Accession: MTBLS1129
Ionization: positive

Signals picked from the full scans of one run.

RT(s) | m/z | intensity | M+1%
173 | 506.240 | 5.1e3 | -
173 | 562.005 | 4.8e3 | 60
173 | 722.660 | 4.7e3 | 78
173 | 809.867 | 4.7e3 | -
173 | 576.699 | 4.7e3 | -
173 | 585.286 | 1.9e4 | -
173 | 499.599 | 1.9e4 | 78
173 | 648.502 | 1.7e4 | -
173 | 468.428 | 1.6e4 | -
173 | 585.036 | 1.5e4 | 84
173 | 468.631 | 1.4e4 | -
173 | 810.368 | 1.0e4 | -
173 | 899.401 | 1.0e4 | -
173 | 830.076 | 9.4e3 | 166
173 | 546.291 | 8.9e3 | -
173 | 810.621 | 8.4e3 | -
173 | 728.043 | 6.5e3 | 70
173 | 516.700 | 5.6e3 | -
173 | 643.008 | 5.4e3 | -
173 | 497.727 | 4.4e3 | -
173 | 779.708 | 4.3e3 | 112
173 | 594.770 | 4.1e3 | -
173 | 749.837 | 1.2e4 | -
173 | 856.891 | 6.8e3 | -
173 | 695.339 | 6.2e3 | -
173 | 648.898 | 6.2e3 | -
173 | 703.657 | 5.4e3 | 78
173 | 899.594 | 4.8e3 | -
173 | 603.281 | 4.8e3 | -
173 | 577.555 | 4.1e3 | -
174 | 500.786 | 1.7e4 | -
174 | 685.712 | 1.2e4 | -
174 | 685.913 | 9.1e3 | -
174 | 346.509 | 9.0e3 | 51
174 | 725.373 | 8.4e3 | 38
174 | 573.292 | 6.6e3 | -
174 | 726.039 | 6.4e3 | -
174 | 856.630 | 6.3e3 | 89
174 | 519.251 | 5.9e3 | -
174 | 504.300 | 4.9e3 | -
